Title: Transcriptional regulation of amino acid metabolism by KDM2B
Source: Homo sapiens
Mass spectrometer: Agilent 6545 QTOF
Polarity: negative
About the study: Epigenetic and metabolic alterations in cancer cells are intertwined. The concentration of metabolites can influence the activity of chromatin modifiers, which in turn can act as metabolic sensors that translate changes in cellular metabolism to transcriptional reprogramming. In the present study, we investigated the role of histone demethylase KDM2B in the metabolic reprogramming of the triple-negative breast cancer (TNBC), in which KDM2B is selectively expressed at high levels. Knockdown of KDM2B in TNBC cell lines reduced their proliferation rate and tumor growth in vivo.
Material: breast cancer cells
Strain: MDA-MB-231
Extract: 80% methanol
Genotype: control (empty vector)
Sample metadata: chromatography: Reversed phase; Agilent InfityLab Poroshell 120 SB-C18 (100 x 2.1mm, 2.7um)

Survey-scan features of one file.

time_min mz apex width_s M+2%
13.18 525.020 6.4e4 6 -
13.18 591.047 6.1e4 79 -
13.18 464.277 4.3e4 4 -
13.18 633.020 4.0e4 7 -
13.19 473.004 2.5e5 120 -
13.19 451.039 2.1e5 123 -
13.19 465.018 2.1e5 131 -
13.19 322.993 1.6e5 31 -
13.19 397.011 1.3e5 23 -
13.19 421.011 1.3e5 155 -
13.19 533.007 1.1e5 9 -
13.19 545.027 1.1e5 97 -
13.19 399.026 1.0e5 3 -
13.19 381.017 9.3e4 49 -
13.19 488.238 7.7e4 5 -
13.19 581.005 6.6e4 17 -
13.19 330.049 6.2e4 97 -
13.19 456.018 5.0e4 44 -
13.19 366.167 4.6e4 4 -
13.19 195.810 4.1e4 6 -
13.21 431.229 2.9e5 5 -
13.21 350.988 9.6e4 9 -
13.21 255.160 9.0e4 5 -
13.21 461.006 8.2e4 8 -
13.21 310.994 5.1e4 7 -
13.21 593.047 4.0e4 7 -
13.22 230.054 9.3e4 83 -
13.22 587.036 4.6e4 39 -
13.23 533.042 1.1e5 9 -
13.23 463.003 9.3e4 14 -
13.23 330.237 4.3e4 6 -
13.24 283.101 2.2e5 5 -
13.24 337.009 1.3e5 11 -
13.24 452.042 3.7e4 88 -
13.25 285.171 1.0e5 4 -
13.25 520.030 4.6e4 52 -
13.26 493.049 8.4e4 39 -
13.26 271.192 7.9e4 6 -
13.26 331.046 7.8e4 25 -
13.26 573.019 6.0e4 4 -
13.26 334.077 4.9e4 55 -
13.28 393.063 1.9e5 4 -
13.28 406.995 1.1e5 35 -
13.28 457.031 9.6e4 5 -
13.28 298.994 6.5e4 4 -
13.30 333.077 3.0e5 5 -
13.30 264.991 1.6e5 6 -
13.30 435.008 1.6e5 128 -
13.30 431.032 1.1e5 49 -
13.30 294.064 6.1e4 73 -
13.30 268.985 6.1e4 10 -
13.31 449.024 1.5e5 111 -
13.31 396.992 1.1e5 9 -
13.31 327.218 3.8e4 10 -
13.32 395.015 9.0e4 126 -
13.34 164.926 6.0e4 12 -
13.35 301.166 1.5e5 5 -
13.35 285.207 9.4e4 12 -
13.35 507.028 8.5e4 122 -
13.35 303.057 7.4e4 10 -
13.35 394.093 5.8e4 4 -
13.36 348.087 2.1e5 4 -
13.37 187.133 2.2e5 4 -
13.37 417.018 1.4e5 131 -
13.37 533.006 1.2e5 5 -
13.37 367.001 8.7e4 71 -
13.37 332.998 7.9e4 30 -
13.37 573.040 5.0e4 4 -
13.37 287.186 4.4e4 11 -
13.38 243.160 2.1e5 6 -
13.38 355.000 1.6e5 6 -
13.40 266.115 2.0e5 4 -
13.40 239.060 6.4e4 14 -
13.40 269.139 4.7e4 4 -
13.40 498.291 4.0e4 4 -
13.41 329.234 2.2e5 6 -
13.41 227.128 5.2e4 4 -
13.42 298.994 5.1e4 5 -
13.42 573.020 4.3e4 4 -
13.43 349.010 6.7e4 8 -
13.44 397.011 1.1e5 3 -
13.44 402.045 4.6e4 112 -
13.44 673.052 4.3e4 61 -
13.45 374.990 1.5e5 5 -
13.45 338.989 1.0e5 20 -
13.45 377.004 9.4e4 21 -
13.45 302.987 6.7e4 8 -
13.45 525.056 6.4e4 4 -
13.45 283.192 5.2e4 9 -
13.47 295.000 6.2e4 26 -
13.47 299.014 4.1e4 13 -
13.48 325.149 1.4e5 9 -
13.48 581.028 5.0e4 7 -
13.48 287.150 4.0e4 4 -
13.49 324.990 7.2e4 19 -
13.51 396.992 1.2e5 12 -
13.51 461.005 8.9e4 9 -
13.51 607.024 6.1e4 62 -
13.51 603.048 4.0e4 31 -
13.52 239.129 3.1e5 5 -
13.52 495.028 9.3e4 5 -
13.52 581.004 5.3e4 7 -
13.52 164.926 5.1e4 6 -
13.53 413.005 9.8e4 137 -
13.53 213.149 6.5e4 6 -
13.53 195.138 3.9e4 4 -
13.54 439.002 1.1e5 146 -
13.54 425.005 8.9e4 92 -
13.54 273.171 5.2e4 4 -
13.54 287.012 4.5e4 13 -
13.55 380.998 9.4e4 7 -
13.56 96.968 3.5e5 22 -
13.56 334.994 1.0e5 57 -
13.57 495.009 8.7e4 28 -
13.57 613.011 5.3e4 50 -
13.59 485.193 1.7e5 6 -
13.59 467.015 1.6e5 125 -
13.59 243.160 1.3e5 5 -
13.59 565.013 1.2e5 20 -
13.59 375.007 1.1e5 15 -
13.59 475.021 1.1e5 103 -
13.59 429.017 1.0e5 8 -
13.59 376.985 9.8e4 12 -
13.59 535.022 9.2e4 81 -
13.59 559.022 8.5e4 3 -
13.59 395.013 8.1e4 17 -
13.59 575.055 6.5e4 11 -
13.59 571.041 5.5e4 77 -
13.59 259.192 5.4e4 4 -
13.60 313.149 9.1e4 9 -
13.60 525.018 7.2e4 12 -
13.62 503.016 1.1e5 123 -
13.62 392.998 8.0e4 10 -
13.62 244.985 6.5e4 52 -
13.62 163.039 5.7e4 8 -
13.62 615.011 4.7e4 12 -
13.62 657.018 3.6e4 20 -
13.63 505.011 2.5e5 107 -
13.63 499.021 1.3e5 118 -
13.63 471.008 1.2e5 126 -
13.63 337.009 9.7e4 36 -
13.63 381.017 7.5e4 8 -
13.63 289.073 5.7e4 14 -
13.64 411.008 1.1e5 125 -
13.64 239.067 9.5e4 4 -
13.64 428.998 9.3e4 6 -
13.64 394.995 8.1e4 29 -
13.64 277.181 5.7e4 8 -
13.64 162.042 4.0e4 51 -
13.64 278.056 3.8e4 4 -
13.65 215.165 1.6e5 5 -
13.66 355.176 1.3e5 4 -
13.66 461.005 8.7e4 75 -
13.66 326.989 7.3e4 23 -
13.66 299.187 5.3e4 7 -
13.66 313.009 4.4e4 5 -
13.67 323.014 1.3e5 8 -
13.67 415.002 1.2e5 65 -
13.67 270.171 1.0e5 4 -
13.67 573.040 5.3e4 10 -
13.67 295.060 4.9e4 9 -
13.67 314.988 4.0e4 4 -
13.67 605.025 4.0e4 5 -
13.67 287.223 3.9e4 14 -
13.68 355.020 1.3e5 6 -
13.69 615.050 5.3e4 5 -
13.71 529.031 1.4e5 107 -
13.71 481.031 1.2e5 57 -
13.71 543.047 1.1e5 81 -
13.71 463.003 9.3e4 22 -
13.71 160.976 5.0e4 14 -
13.71 164.835 4.9e4 8 -
13.73 237.149 8.1e4 4 -
13.73 289.008 4.9e4 5 -
13.74 447.008 1.0e5 13 -
13.75 382.995 9.2e4 7 -
13.75 559.022 8.4e4 8 -
13.75 407.014 8.4e4 7 -
13.75 324.990 5.8e4 2 -
13.75 243.160 5.4e4 5 -
13.75 192.928 4.8e4 19 -
13.75 623.055 3.7e4 14 -
13.77 537.018 2.2e5 87 -
13.77 428.998 8.8e4 7 -
13.77 339.007 7.4e4 50 -
13.78 375.053 1.4e5 4 -
13.78 458.990 1.0e5 97 -
13.79 429.017 1.0e5 15 83
13.79 621.040 4.9e4 47 -
13.79 311.013 3.7e4 35 -
13.80 561.036 1.2e5 111 -
13.80 380.998 8.6e4 11 -
13.80 301.012 4.8e4 5 -
13.81 565.012 1.3e5 13 -
13.81 511.040 1.1e5 74 -
13.81 575.054 8.3e4 25 -
13.81 539.035 8.1e4 96 -
13.81 267.160 5.5e4 7 -
13.81 641.046 4.6e4 59 -
13.81 307.159 4.5e4 6 -
13.81 329.234 4.4e4 8 -
13.82 427.020 8.3e4 9 -
13.82 164.926 5.0e4 6 -
13.83 527.014 1.0e5 106 -
13.83 392.998 9.6e4 52 -
13.83 396.992 9.6e4 22 -
13.83 591.028 5.6e4 4 -
13.84 452.999 1.3e5 72 -
13.84 316.985 8.7e4 3 -
13.84 603.048 3.9e4 8 -
13.86 547.021 1.4e5 81 -
13.86 283.192 1.2e5 10 -
13.86 323.014 1.1e5 6 -
13.86 615.049 7.6e4 8 -
13.86 659.034 5.9e4 15 -
13.86 187.042 5.5e4 30 -
13.86 161.044 5.0e4 11 -
13.86 691.043 4.9e4 9 -
13.86 506.015 4.1e4 59 -
13.87 579.029 1.4e5 113 -
13.87 488.999 9.5e4 120 -
13.89 333.038 5.8e4 9 -
13.90 313.149 2.6e5 6 -
13.90 447.027 9.7e4 6 -
13.90 375.007 8.2e4 12 -
13.90 599.016 4.5e4 5 -
13.91 360.991 1.2e5 16 -
13.91 518.179 1.0e5 4 -
13.91 286.996 3.8e4 5 -
13.92 382.995 7.6e4 11 -
13.93 525.018 9.5e4 15 -
13.94 327.164 1.6e5 13 -
13.97 322.993 1.1e5 9 -
13.97 187.133 1.0e5 4 -
13.97 395.013 9.1e4 8 -
13.97 301.202 4.2e4 16 -
13.98 577.013 5.9e4 4 -
13.99 162.019 1.1e5 4 -
13.99 513.037 9.4e4 17 -
13.99 416.998 8.6e4 6 -
13.99 163.039 6.1e4 6 -
13.99 336.146 5.2e4 4 -
14.00 623.036 4.9e4 3 -
14.00 591.031 4.7e4 7 -
14.01 287.223 1.5e5 12 -
14.01 257.176 8.8e4 4 -
14.01 295.060 4.9e4 9 -
14.02 538.021 3.9e4 62 -
14.03 383.015 8.5e4 40 -
14.04 419.014 1.1e5 25 -
14.04 299.187 9.5e4 6 -
14.04 639.030 4.8e4 47 -
14.05 355.000 1.2e5 15 -
14.05 332.042 1.2e5 371 -
14.05 511.021 1.0e5 59 -
14.05 269.176 6.2e4 5 -
14.05 293.046 4.9e4 89 -
14.05 314.988 4.1e4 17 -
14.05 428.998 7.7e4 8 -
14.05 361.010 6.6e4 26 -
14.05 362.989 5.9e4 8 -
14.06 374.989 9.0e4 9 -
14.06 577.031 7.9e4 5 -
14.06 591.047 5.3e4 3 -
14.06 242.943 3.9e4 92 -
14.07 380.998 7.7e4 7 -
14.07 162.981 6.4e4 6 -
14.07 631.023 5.1e4 7 -
14.07 677.024 5.1e4 27 -
14.07 188.932 4.6e4 52 -
14.09 394.995 6.5e4 21 -
14.09 406.995 7.2e4 25 -
14.09 353.004 5.6e4 60 -
14.09 286.996 4.1e4 6 -
14.10 521.005 1.0e5 98 -
14.10 160.976 5.7e4 18 -
14.10 303.218 3.6e4 11 -
14.11 583.041 1.7e5 87 -
14.11 533.042 1.5e5 80 -
14.11 517.012 1.3e5 99 -
14.11 493.011 1.0e5 89 -
14.11 593.046 9.0e4 88 -
14.11 397.011 7.9e4 18 -
14.11 575.015 7.2e4 6 -
14.11 623.035 5.2e4 14 -
14.11 657.060 4.5e4 20 -
14.11 552.037 3.8e4 31 -
14.12 569.024 1.9e5 92 -
14.12 416.998 1.0e5 30 -
14.12 447.008 1.0e5 50 -
14.12 611.034 9.6e4 78 -
14.12 557.025 8.7e4 112 -
14.12 577.031 7.8e4 8 -
14.12 599.035 6.2e4 13 -
14.12 333.038 6.0e4 10 -
14.12 639.029 4.3e4 9 -
14.12 741.039 3.7e4 11 -
14.13 485.005 1.4e5 77 -
14.13 531.028 1.3e5 105 -
14.13 331.046 9.7e4 199 -
14.13 509.024 8.9e4 79 -
14.13 595.022 7.1e4 7 -
14.13 645.019 5.4e4 67 -
14.13 344.997 5.1e4 14 -
14.14 555.007 1.6e5 88 -
14.14 490.995 1.3e5 108 -
14.14 565.050 1.2e5 27 -
14.14 265.142 1.1e5 4 -
14.14 303.056 8.3e4 202 -
14.14 395.013 6.7e4 5 -
14.15 173.027 1.5e5 125 -
14.15 356.980 9.1e4 6 -
14.15 349.056 8.1e4 56 -
14.15 627.027 7.2e4 89 -
14.15 540.992 6.8e4 21 -
14.15 607.061 5.4e4 2 -
14.16 479.015 9.2e4 53 -
14.17 346.178 1.1e5 4 -
14.17 365.024 5.1e4 9 -
14.18 551.033 1.8e5 95 -
14.18 523.001 1.6e5 95 -
14.18 553.012 8.9e4 103 -
14.18 607.021 6.5e4 66 -
14.18 613.009 6.3e4 12 -
14.19 424.119 2.9e5 4 -
14.19 615.048 1.2e5 46 -
14.19 287.039 5.7e4 6 -
14.19 363.007 5.4e4 12 -
14.19 470.124 4.7e4 5 -
14.19 709.032 4.4e4 9 -
14.19 267.115 4.2e4 10 -
14.19 238.037 3.6e4 99 -
14.20 263.165 8.6e4 4 -
14.20 380.998 6.4e4 4 -
14.21 457.010 8.9e4 69 -
14.21 525.018 8.6e4 62 -
14.22 297.117 2.4e5 6 -
14.22 595.042 6.8e4 4 -
14.22 329.197 4.4e4 8 -
14.22 723.049 3.7e4 19 -
14.25 300.992 5.3e4 6 -
14.26 575.015 7.5e4 13 -
14.26 459.202 3.8e4 4 -
14.27 481.012 9.1e4 9 -
14.27 609.020 6.8e4 32 -
14.27 396.992 6.3e4 6 -
14.27 695.016 4.6e4 13 -
14.28 287.223 1.1e5 5 -
14.28 350.052 9.3e4 203 -
14.29 339.163 1.4e5 10 -
14.29 451.002 1.1e5 13 -
14.30 601.030 1.7e5 80 -
14.30 513.018 9.3e4 5 -
14.30 449.005 8.3e4 15 -
14.31 577.012 7.4e4 57 -
14.31 617.026 6.2e4 64 -
14.31 381.017 6.1e4 12 -
14.32 453.287 2.0e5 6 -
14.32 535.002 8.6e4 17 -
14.32 585.018 7.5e4 97 -
14.32 215.042 6.4e4 260 -
14.33 201.149 2.4e5 4 -
14.33 577.031 7.3e4 4 -
14.33 589.032 6.8e4 99 -
14.33 194.030 6.3e4 149 -
14.33 269.006 3.7e4 24 -
14.34 565.050 1.4e5 36 -
14.34 549.018 1.1e5 94 -
14.34 405.017 1.1e5 56 -
14.34 661.032 7.8e4 59 -
14.34 227.165 7.5e4 5 -
14.34 657.060 5.8e4 44 -
14.34 259.192 4.7e4 6 -
14.35 545.042 9.5e4 39 -
14.35 513.037 9.4e4 7 -
14.35 671.036 4.5e4 39 -
14.36 293.069 5.2e4 6 -
14.37 179.014 1.9e5 113 -
14.37 395.244 9.2e4 4 -
14.37 541.030 8.1e4 5 -
14.37 675.049 6.6e4 42 -
14.37 673.051 4.1e4 7 -
14.38 559.022 9.0e4 62 -
14.38 573.000 8.9e4 81 -
14.39 173.117 1.8e5 2 -
14.39 463.001 8.4e4 68 -
14.39 428.998 7.5e4 50 -
14.39 607.061 5.9e4 5 -
14.39 641.026 4.4e4 13 -
14.39 602.034 4.0e4 19 -
14.39 727.022 3.6e4 31 -
14.40 377.004 5.6e4 7 -
14.40 396.992 5.5e4 6 -
14.40 301.122 6.2e4 6 -
14.40 357.228 6.1e4 8 -
14.41 289.073 8.1e4 44 -
14.41 283.192 7.7e4 8 -
14.41 545.006 7.6e4 5 -
14.41 647.055 7.4e4 3 -
14.41 539.015 7.0e4 15 -
